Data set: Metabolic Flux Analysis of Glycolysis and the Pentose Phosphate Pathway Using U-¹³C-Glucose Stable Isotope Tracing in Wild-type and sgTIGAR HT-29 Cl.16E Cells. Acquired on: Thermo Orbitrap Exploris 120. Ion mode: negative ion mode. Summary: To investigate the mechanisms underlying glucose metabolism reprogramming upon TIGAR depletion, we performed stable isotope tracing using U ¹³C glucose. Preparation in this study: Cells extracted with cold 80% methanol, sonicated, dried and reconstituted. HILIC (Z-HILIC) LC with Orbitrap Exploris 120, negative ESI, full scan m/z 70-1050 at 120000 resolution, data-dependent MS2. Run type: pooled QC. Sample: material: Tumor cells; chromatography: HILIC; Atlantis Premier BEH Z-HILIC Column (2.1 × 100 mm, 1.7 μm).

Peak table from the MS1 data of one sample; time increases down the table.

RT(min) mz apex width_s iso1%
2.51 215.065 8.4e5 5 -
2.51 365.167 3.9e5 4 25
2.51 447.170 3.1e5 5 15
2.51 236.060 2.0e5 4 -
2.51 294.093 1.7e5 7 -
2.51 380.045 1.5e5 5 -
2.51 190.043 1.4e5 5 -
2.52 272.099 3.0e5 5 -
2.52 157.037 2.7e5 3 -
2.52 343.172 2.0e5 4 30
2.52 518.243 2.0e5 3 -
2.52 307.047 1.9e5 5 -
2.52 246.028 1.8e5 5 -
2.52 298.130 1.4e5 5 -
2.52 451.119 1.4e5 5 -
2.52 436.240 1.3e5 4 -
2.53 188.046 5.5e5 4 -
2.53 119.947 3.3e5 9 -
2.53 378.121 3.1e5 4 17
2.53 299.138 3.0e5 4 -
2.53 194.906 2.8e5 6 -
2.53 288.076 2.5e5 5 -
2.53 293.176 2.4e5 5 -
2.53 354.076 1.5e5 4 -
2.53 377.123 1.4e5 4 -
2.53 600.246 1.3e5 3 -
2.53 116.929 9.3e5 7 -
2.53 201.071 3.6e5 3 -
2.53 487.113 2.0e5 4 32
2.53 265.148 1.7e5 5 -
2.53 269.139 1.7e5 5 -
2.53 509.235 1.6e5 3 -
2.53 100.934 1.6e5 4 -
2.53 591.239 1.5e5 3 -
2.53 119.017 1.4e5 15 -
2.54 356.159 1.2e6 4 19
2.54 261.041 5.9e5 4 15
2.54 120.032 4.4e5 3 -
2.54 358.084 4.0e5 4 23
2.54 438.162 3.8e5 4 23
2.54 111.020 3.2e5 6 -
2.54 511.158 2.4e5 4 26
2.54 520.167 2.2e5 5 -
2.54 460.144 1.5e5 4 -
2.54 673.242 1.2e5 3 -
2.55 288.060 9.9e5 4 15
2.55 159.093 6.0e5 4 13
2.55 378.141 2.0e5 4 -
2.55 286.090 2.0e5 7 -
2.55 74.025 1.9e5 6 -
2.55 142.066 1.9e5 4 -
2.55 655.226 1.9e5 2 -
2.55 241.038 1.7e5 4 -
2.55 132.094 1.5e5 4 -
2.55 155.010 1.3e5 4 -
2.55 325.107 1.2e5 3 -
2.56 429.154 8.3e5 3 30
2.56 116.051 5.9e5 4 -
2.56 84.991 4.6e5 3 -
2.56 96.020 2.7e5 3 -
2.56 145.027 2.5e5 3 -
2.56 80.002 2.4e5 2 -
2.56 451.136 2.2e5 4 29
2.56 135.042 2.0e5 4 -
2.56 160.038 1.8e5 2 -
2.56 144.032 1.8e5 3 -
2.56 161.022 1.7e5 2 -
2.56 136.892 1.7e5 18 -
2.56 514.131 1.6e5 3 -
2.56 118.016 1.5e5 3 -
2.56 593.161 1.4e5 5 -
2.56 445.128 1.3e5 3 -
2.56 204.080 1.3e5 5 -
2.56 93.021 9.4e5 3 -
2.56 225.064 7.6e5 5 14
2.56 130.092 6.9e5 5 -
2.56 307.068 4.5e5 5 16
2.56 160.061 3.8e5 4 -
2.56 323.042 1.4e5 5 -
2.57 146.035 1.7e5 3 -
2.57 250.976 1.6e5 3 -
2.57 121.016 1.3e5 2 -
2.58 256.059 3.3e5 4 12
2.58 158.939 2.7e5 32 -
2.58 283.078 2.1e5 5 -
2.58 389.071 1.8e5 6 24
2.58 130.082 1.5e5 2 -
2.59 85.004 4.7e5 34 -
2.59 98.949 1.2e5 10 -
2.60 125.036 3.7e5 2 -
2.61 115.051 4.8e5 2 -
2.62 120.032 3.8e5 2 -
2.63 83.025 1.3e5 18 -
2.63 112.986 5.7e5 5 -
2.64 115.051 1.2e6 3 5
2.64 217.003 8.8e5 91 -
2.64 125.036 8.3e5 2 6
2.64 366.098 4.7e5 3 15
2.64 315.081 4.3e5 4 12
2.64 143.991 3.7e5 6 -
2.64 101.036 2.7e5 5 -
2.64 263.097 2.5e5 13 -
2.64 318.055 1.7e5 4 -
2.64 291.037 1.5e5 4 -
2.64 347.071 1.3e5 4 -
2.65 87.056 4.4e5 4 -
2.65 89.024 3.6e5 13 -
2.65 223.020 2.7e5 12 -
2.65 145.027 2.5e5 3 -
2.65 84.009 2.4e5 4 -
2.65 80.002 2.2e5 3 -
2.65 135.042 2.0e5 3 -
2.65 289.131 1.7e5 3 -
2.65 72.993 1.7e5 5 -
2.65 117.021 1.6e5 2 -
2.65 118.016 1.4e5 3 -
2.65 97.041 1.4e5 4 -
2.65 173.057 1.3e5 4 -
2.65 119.024 1.3e5 2 -
2.65 347.121 1.2e5 3 -
2.65 315.002 1.2e5 6 -
2.65 162.982 1.2e5 4 -
2.66 305.023 3.8e5 10 11
2.66 146.046 3.0e5 3 -
2.66 357.061 2.6e5 5 21
2.66 380.131 2.0e5 3 -
2.66 225.994 1.3e5 8 -
2.66 116.035 4.7e5 4 7
2.66 217.109 4.1e5 6 13
2.66 84.991 3.9e5 3 -
2.66 203.087 2.7e5 2 -
2.66 88.040 2.3e5 32 -
2.66 160.038 1.8e5 3 -
2.66 161.022 1.8e5 2 -
2.66 153.067 1.7e5 4 -
2.66 142.020 1.6e5 17 -
2.66 133.027 1.4e5 4 -
2.68 222.098 9.0e5 4 10
2.68 258.075 5.8e5 4 11
2.68 285.094 2.7e5 4 11
2.69 106.981 2.2e5 4 -
2.69 201.088 1.7e5 7 -
2.69 208.061 1.7e5 6 11
2.69 387.026 2.2e5 10 -
2.70 116.972 2.0e5 14 -
2.71 236.980 2.8e5 5 -
2.72 282.084 2.8e5 3 10
2.72 143.916 1.6e5 14 -
2.73 148.044 9.5e5 1 -
2.73 112.986 2.4e5 3 -
2.74 128.035 3.8e5 6 8
2.74 89.024 3.3e5 3 -
2.76 233.021 1.2e6 4 5
2.76 319.077 6.0e5 3 12
2.76 206.002 3.8e5 4 5
2.76 86.025 2.6e5 2 -
2.76 272.125 2.4e5 4 13
2.76 394.053 2.3e5 5 -
2.76 100.040 1.7e5 5 -
2.76 476.056 1.7e5 5 -
2.76 312.050 1.6e5 4 -
2.76 204.088 1.4e5 4 -
2.77 130.051 1.7e5 2 -
2.77 194.906 2.1e5 7 -
2.77 151.061 1.8e5 6 -
2.78 143.991 3.4e5 8 -
2.79 212.054 1.3e5 4 -
2.80 182.013 3.9e5 5 -
2.80 86.025 4.3e5 4 -
2.80 78.919 3.8e5 2 -
2.80 80.917 3.7e5 1 -
2.80 260.057 3.3e5 3 -
2.81 127.957 2.8e5 10 -
2.81 172.947 2.1e5 10 -
2.82 84.991 5.2e5 5 -
2.82 119.024 1.4e5 3 -
2.83 114.024 2.3e5 2 -
2.83 165.894 2.1e5 4 -
2.83 261.046 1.9e5 5 -
2.83 277.024 1.8e5 6 -
2.83 163.896 1.3e5 4 -
2.83 96.020 3.7e5 4 -
2.83 145.027 3.3e5 3 -
2.83 161.022 2.4e5 3 -
2.83 135.042 2.3e5 7 -
2.83 133.027 2.1e5 3 -
2.83 117.021 1.9e5 3 -
2.83 92.025 1.8e5 9 -
2.83 121.016 1.7e5 3 -
2.84 298.029 4.7e5 3 -
2.84 300.027 4.2e5 3 -
2.84 544.174 4.1e5 3 -
2.84 244.100 3.4e5 3 -
2.84 278.059 2.9e5 4 -
2.84 171.015 2.8e5 10 -
2.84 322.009 2.2e5 2 -
2.84 320.011 2.1e5 2 -
2.84 346.091 1.8e5 4 -
2.84 322.077 1.7e5 4 -
2.84 524.133 1.6e5 4 -
2.84 373.047 1.5e5 3 -
2.84 217.012 1.3e5 4 -
2.85 315.125 7.7e5 3 -
2.85 226.089 7.3e5 3 -
2.85 276.062 7.1e5 4 -
2.85 173.963 6.9e5 5 -
2.85 281.099 6.0e5 4 -
2.85 442.131 3.8e5 4 -
2.85 99.926 3.5e5 7 -
2.85 445.200 3.4e5 3 -
2.85 352.099 2.7e5 4 -
2.85 412.120 2.7e5 4 -
2.85 481.178 2.7e5 3 -
2.85 700.287 2.6e5 1 -
2.85 319.055 2.5e5 3 -
2.85 517.154 2.2e5 4 -
2.85 203.074 2.1e5 5 -
2.85 322.088 2.0e5 5 -
2.85 90.010 1.6e5 4 -
2.85 494.124 1.5e5 4 -
2.85 275.021 1.4e5 3 -
2.85 203.087 1.1e6 4 -
2.85 115.021 1.1e6 5 -
2.85 71.014 1.0e6 5 -
2.85 221.012 1.0e6 4 -
2.85 300.106 9.9e5 3 14
2.85 219.101 3.3e5 3 -
2.85 92.034 3.2e5 4 -
2.85 190.052 3.0e5 4 -
2.85 240.085 2.9e5 4 -
2.85 225.093 2.7e5 2 -
2.85 225.958 1.9e5 4 -
2.85 425.065 1.8e5 4 -
2.85 388.075 1.7e5 4 -
2.85 571.209 1.4e5 3 -
2.85 217.035 1.3e5 5 -
2.86 87.009 7.3e5 6 -
2.86 190.072 6.3e5 3 -
2.86 155.952 5.7e5 6 -
2.86 202.041 3.5e5 5 -
2.86 275.050 2.9e5 3 -
2.86 288.089 2.5e5 2 -
2.86 199.978 2.1e5 6 -
2.86 313.052 2.0e5 7 -
2.87 130.051 9.4e5 4 -
2.87 276.077 1.8e5 7 -
2.87 291.057 1.3e5 5 -
2.88 93.021 1.2e6 2 -
2.88 277.074 6.5e5 7 -
2.88 242.064 3.7e5 5 -
2.88 89.029 3.5e5 6 -
2.88 215.028 3.1e5 3 -
2.88 112.986 3.1e5 16 -
2.88 395.055 2.6e5 5 -
2.88 244.969 1.8e5 6 -
2.88 365.044 1.5e5 3 -
2.88 169.062 1.4e5 4 -
2.88 171.027 8.8e5 10 -
2.88 174.002 6.7e5 9 -
2.88 119.947 4.1e5 4 -
2.88 89.030 1.9e5 2 -
2.89 254.039 2.1e5 3 -
2.90 86.025 4.4e5 5 -
2.91 80.002 2.2e5 2 -
2.91 247.014 1.8e5 10 -
2.91 83.025 1.6e5 34 -
2.91 133.027 1.3e5 3 -
2.91 335.034 1.5e5 7 15
2.92 222.098 1.7e5 3 -
2.93 86.025 3.7e5 13 -
2.94 103.040 3.5e5 2 -
2.95 73.030 4.0e5 4 -
2.96 215.033 8.3e5 6 8
2.96 179.056 7.7e5 7 7
2.96 367.105 4.3e5 4 14
2.96 126.905 1.7e5 10 -
2.96 212.054 1.4e5 12 -
2.96 113.024 1.3e5 7 -
2.96 366.109 1.2e5 4 -
2.97 223.020 2.5e5 24 -
3.00 236.971 1.8e5 15 -
3.01 116.972 2.6e5 7 -
3.02 93.021 5.0e5 3 -
3.02 143.991 5.3e5 25 -
3.02 116.035 4.0e5 6 -
3.02 387.026 2.5e5 10 -
3.02 245.039 1.9e5 3 -
3.02 116.072 1.7e5 2 -
3.02 203.023 1.3e5 16 -
3.02 469.030 1.2e5 9 -
3.03 305.023 3.5e5 24 -
3.03 283.029 1.3e5 11 -
3.05 202.026 1.2e5 11 -
3.05 134.895 4.4e5 14 -
3.06 228.085 1.6e5 6 -
3.07 93.021 2.1e5 5 -
3.08 74.025 4.3e5 2 -
3.08 274.061 2.3e5 5 -
3.08 300.039 1.5e5 3 -
3.09 160.062 1.0e6 2 7
3.09 201.049 6.5e5 6 7
3.09 209.155 4.7e5 6 13
3.09 258.083 3.0e5 6 18
3.09 350.089 2.5e5 4 -
3.09 501.142 2.5e5 5 17
3.09 119.017 1.5e5 23 -
3.09 102.056 1.4e5 3 -
3.09 98.025 1.3e5 4 -
3.09 293.031 1.3e5 5 -
3.09 298.129 1.3e5 5 -
3.09 258.109 1.2e5 2 -
3.09 146.046 4.7e5 2 -
3.09 139.985 4.2e5 4 -
3.09 174.030 3.4e5 6 -
3.09 419.139 2.6e5 5 18
3.09 280.078 2.5e5 6 -
3.09 337.136 1.9e5 5 -
3.09 117.069 1.8e5 5 -
3.09 583.145 1.4e5 5 -
3.09 315.141 1.2e5 4 -
3.10 116.929 6.9e5 15 -
3.10 253.145 2.4e5 6 -
3.11 84.991 3.6e5 2 -
3.11 362.081 3.4e5 6 14
3.11 145.027 2.9e5 2 -
3.11 116.972 2.9e5 6 -
3.11 444.084 2.9e5 6 18
3.11 96.020 2.4e5 4 -
3.11 80.002 2.1e5 3 -
3.11 160.038 2.0e5 3 -
3.11 144.031 1.5e5 4 -
3.11 146.035 1.5e5 5 -
3.11 250.976 1.3e5 5 -
3.11 526.087 1.2e5 7 -
3.11 133.027 1.2e5 5 -
3.11 121.016 1.2e5 4 -
3.12 119.947 4.4e5 6 -
3.13 135.043 1.8e5 4 -
3.13 160.935 1.7e5 9 -
3.13 283.078 1.5e5 3 -
3.13 118.016 1.4e5 3 -
3.14 130.051 3.5e5 2 -
3.14 256.059 2.9e5 3 -
3.14 119.035 1.8e5 3 -
3.15 120.032 1.1e6 2 -
3.16 215.129 2.5e5 3 12
3.16 280.978 1.5e5 10 -
3.17 146.046 2.8e5 4 -
3.19 131.035 5.8e5 2 -
3.19 119.947 5.2e5 4 -
3.19 116.972 3.3e5 10 -
3.19 514.673 2.6e5 16 55
3.22 283.078 2.4e5 2 -
3.22 145.027 1.9e5 2 -
3.22 160.038 1.8e5 2 -
3.22 80.002 1.8e5 2 -
3.22 258.056 1.3e5 2 -
3.22 146.035 1.3e5 2 -
3.22 250.976 1.3e5 2 -
3.22 144.032 1.3e5 2 -
3.23 256.059 3.5e5 3 -
3.23 143.916 1.2e5 7 -
3.24 497.110 2.6e5 6 -
3.24 114.050 2.4e5 3 -
3.24 197.062 1.8e5 6 -
3.24 199.072 1.7e5 2 -
3.24 418.024 1.2e5 6 -
3.25 252.105 1.2e5 4 -
3.25 130.051 3.6e5 4 -
3.26 415.107 2.7e5 5 -
3.26 524.071 1.6e5 6 -
3.27 251.101 9.4e5 5 -
3.27 119.035 5.4e5 2 -
3.27 199.034 5.0e5 6 8
3.27 272.045 3.0e5 6 13
3.27 118.051 2.8e5 12 -
3.27 278.062 2.8e5 6 -
3.27 346.058 2.1e5 5 -
3.27 154.947 2.0e5 13 -
3.27 75.009 1.8e5 5 -
3.27 579.114 1.7e5 6 -
3.27 197.155 1.6e5 12 -
3.27 322.014 1.5e5 5 -
3.27 333.104 1.5e5 6 -
3.28 102.020 7.8e5 2 -
3.28 256.068 4.1e5 6 -
3.28 360.065 4.0e5 6 16
3.28 442.068 3.3e5 6 -
3.28 172.015 3.0e5 6 -
3.28 298.130 1.7e5 5 -
3.28 311.110 1.7e5 5 -
3.28 172.958 1.5e5 12 -
3.28 269.139 1.3e5 5 -
3.29 112.986 3.9e5 14 -
3.29 288.120 1.8e5 3 -
3.29 72.993 1.5e5 16 -
3.30 217.003 8.0e5 15 -
3.31 116.035 2.2e5 10 -
3.32 165.019 2.4e5 5 -
3.32 203.023 1.6e5 14 -
